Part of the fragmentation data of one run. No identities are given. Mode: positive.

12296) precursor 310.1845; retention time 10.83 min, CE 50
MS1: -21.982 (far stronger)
(179.091 100.0); (310.182 93.0); (250.153 80.2); (285.351 54.2).

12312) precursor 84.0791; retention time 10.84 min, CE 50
(56.049 100.0); (84.081 73.9); (41.038 25.3).

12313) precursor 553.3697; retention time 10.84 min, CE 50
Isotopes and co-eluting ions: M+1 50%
(228.402 100.0); (70.065 93.3); (228.434 87.5); (332.206 29.5); (197.607 25.5).

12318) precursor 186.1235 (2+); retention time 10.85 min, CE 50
(70.065 100.0); (72.081 18.6); (175.119 13.6); (274.188 11.3); (60.056 5.1); (116.071 4.7); (158.092 3.7).

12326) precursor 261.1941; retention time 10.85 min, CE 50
(84.081 100.0); (85.084 61.2); (129.102 4.7); (244.173 4.1); (130.106 3.4); (56.049 3.2); (148.116 3.1).

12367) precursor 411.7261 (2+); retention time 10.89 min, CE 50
(228.429 100.0); (228.396 47.5); (228.377 45.6); (183.150 35.9); (213.125 32.1); (612.314 28.3); (445.053 27.6); (95.093 26.5).

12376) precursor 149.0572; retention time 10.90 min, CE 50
(85.047 100.0); (84.044 30.8); (103.058 18.7); (131.053 15.0); (57.053 6.4); (102.055 4.9); (56.049 4.7).

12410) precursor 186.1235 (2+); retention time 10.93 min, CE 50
(70.065 100.0); (228.417 21.0); (72.081 17.9); (274.188 11.3); (175.119 11.0); (158.094 5.4); (257.156 3.9); (177.399 3.4).

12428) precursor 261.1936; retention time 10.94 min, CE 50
(84.081 100.0); (85.084 61.0); (244.173 4.8); (129.102 3.8); (130.106 3.8); (56.049 3.7); (147.113 3.2); (148.116 3.1); (86.096 3.1).

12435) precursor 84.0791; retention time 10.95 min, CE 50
(56.049 100.0); (41.038 27.2); (84.081 9.5).

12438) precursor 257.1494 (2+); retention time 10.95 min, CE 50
(228.417 100.0); (98.096 97.6); (98.060 59.2); (70.065 29.7); (126.055 20.3); (211.147 6.9); (207.622 5.6); (485.930 5.1); (164.774 5.0); (334.233 5.0); (185.166 4.7).

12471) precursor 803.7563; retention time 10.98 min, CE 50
(228.418 100.0); (212.314 11.8); (105.173 11.2); (158.499 11.1); (321.500 10.5); (130.949 10.5); (157.758 10.5); (416.646 9.7).

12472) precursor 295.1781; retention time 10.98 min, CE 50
(84.081 100.0); (85.084 44.9); (129.102 4.6); (56.049 3.9); (278.158 3.3).

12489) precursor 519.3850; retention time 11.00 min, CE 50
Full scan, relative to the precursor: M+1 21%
(228.431 100.0); (228.398 57.7); (84.081 43.2); (129.103 28.1); (70.065 20.6); (75.718 14.7); (135.806 12.1).

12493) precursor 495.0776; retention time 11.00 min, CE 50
(70.065 100.0); (84.045 70.7); (258.027 65.0); (428.685 50.2).

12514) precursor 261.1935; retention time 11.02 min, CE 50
(84.081 100.0); (85.084 64.8); (244.174 5.6); (148.116 4.6); (129.102 4.3); (147.113 4.2); (130.106 4.2); (86.096 3.6); (56.049 3.0).

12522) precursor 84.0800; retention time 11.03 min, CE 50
(56.049 100.0); (84.081 37.0); (41.038 28.4).

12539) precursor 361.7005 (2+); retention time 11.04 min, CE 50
(84.081 100.0); (129.102 97.4); (187.144 19.8); (86.096 18.3); (228.425 15.5); (127.087 14.3); (147.113 11.8); (84.044 10.2); (130.087 9.1); (141.102 7.0); (212.141 6.4); (228.395 6.0); (230.151 5.9); (554.304 4.7); (260.197 4.2); (101.071 3.9); (625.337 3.7); (101.107 3.4).

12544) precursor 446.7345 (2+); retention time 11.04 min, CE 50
(244.165 100.0); (129.102 70.6); (127.086 51.4); (228.428 49.0); (554.306 46.5); (625.343 43.0); (141.102 40.8); (143.082 37.8); (147.113 34.6); (130.086 30.8); (779.413 29.3); (104.053 28.4); (155.082 27.5); (130.069 25.1); (171.076 23.5); (175.090 20.4); (226.118 19.8); (497.285 19.1).

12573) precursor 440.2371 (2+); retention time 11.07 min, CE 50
(228.417 100.0); (127.087 55.6); (156.076 37.3); (110.071 30.9); (155.081 26.6); (725.398 23.4); (612.310 19.5); (143.081 11.7); (555.292 10.8); (228.444 8.4); (129.102 7.6); (112.087 7.4); (489.692 7.0); (522.180 7.0); (635.271 6.5); (108.132 6.4); (183.151 6.0).

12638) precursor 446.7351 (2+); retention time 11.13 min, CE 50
(244.166 100.0); (127.087 64.0); (129.102 52.8); (554.304 47.0); (147.113 46.1); (143.081 43.6); (228.406 43.0); (625.341 40.6); (141.103 38.2); (155.081 34.8); (130.086 32.8); (171.076 28.1); (130.068 26.5); (255.146 24.1); (104.053 23.4); (497.286 22.4); (226.119 22.1); (779.417 20.9).

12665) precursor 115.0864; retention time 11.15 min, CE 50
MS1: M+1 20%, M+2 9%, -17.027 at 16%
(70.065 100.0); (115.087 5.4).

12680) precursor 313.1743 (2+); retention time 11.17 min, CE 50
(70.065 100.0); (228.417 96.9); (400.232 20.5); (86.097 19.6); (127.087 12.1); (255.143 7.2); (256.141 6.6); (143.766 6.5); (122.914 5.8); (187.909 5.6); (160.903 5.1); (77.504 5.1); (240.793 4.9).

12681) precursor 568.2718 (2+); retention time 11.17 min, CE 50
(127.086 100.0); (244.130 55.3); (155.082 36.6); (228.401 33.6); (414.197 26.8); (228.432 26.3); (511.252 21.2); (147.077 20.8); (171.076 12.8); (350.481 12.3); (350.079 11.8); (340.698 10.4).

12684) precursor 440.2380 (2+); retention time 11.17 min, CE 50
(127.087 100.0); (156.077 91.1); (110.071 82.9); (228.398 77.4); (228.441 53.3); (155.082 40.6); (341.216 32.0); (95.073 31.2); (171.076 30.5); (612.296 28.2); (728.376 26.9); (484.633 24.7).

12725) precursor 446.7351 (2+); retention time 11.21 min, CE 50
(127.087 100.0); (228.418 92.2); (554.300 87.5); (625.340 78.7); (244.167 68.1); (141.102 62.7); (171.077 56.5); (129.102 56.3); (143.082 45.4); (497.283 40.4); (155.081 38.7); (226.118 35.4); (130.087 28.8); (169.097 28.6); (255.145 28.2); (779.411 25.9); (147.113 24.8); (722.395 22.9).

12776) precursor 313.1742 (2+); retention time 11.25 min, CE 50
(70.065 100.0); (400.229 16.6); (127.086 10.3); (86.096 8.5); (228.401 7.2); (255.145 6.8); (228.434 6.6); (141.102 5.6); (329.194 5.3); (155.081 4.8); (175.119 4.1); (158.093 3.8); (112.088 3.0).

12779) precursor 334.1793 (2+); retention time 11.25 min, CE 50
(86.060 100.0); (228.418 44.9); (143.081 23.9); (554.305 22.2); (127.086 16.4); (400.230 14.8); (171.076 13.2); (255.144 11.1); (175.119 9.2); (312.163 9.1); (91.054 9.0); (557.001 8.4); (194.320 7.8); (127.869 7.7); (72.081 7.6); (84.177 7.0); (234.050 6.8); (380.246 6.4).

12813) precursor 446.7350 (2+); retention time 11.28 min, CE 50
(127.087 100.0); (625.340 84.9); (554.307 62.5); (228.420 53.1); (143.082 51.5); (141.102 41.6); (129.102 39.3); (171.076 38.7); (155.082 32.4); (169.096 30.7); (497.284 30.3); (722.388 27.0); (414.364 26.2); (226.121 23.4); (289.107 23.4); (239.325 23.3); (179.600 20.2); (178.433 18.9).

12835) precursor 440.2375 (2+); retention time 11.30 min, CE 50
(228.418 100.0); (127.086 88.1); (725.393 55.1); (171.077 22.9); (155.082 15.1); (593.652 13.9); (175.120 13.2); (726.395 11.9); (244.167 11.6); (199.880 11.3); (555.320 11.0); (110.197 10.4); (724.374 10.1); (455.154 10.0); (124.357 9.6).

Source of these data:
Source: Escherichia coli
Instrument: Thermo Orbitrap Exploris 240
Sample: time: 2 h; strain: clinical isolate; material: culture supernatant; treatment: untreated growth control; timepoint: 2h; sample source: E coli bacteria medium supernatant
Project: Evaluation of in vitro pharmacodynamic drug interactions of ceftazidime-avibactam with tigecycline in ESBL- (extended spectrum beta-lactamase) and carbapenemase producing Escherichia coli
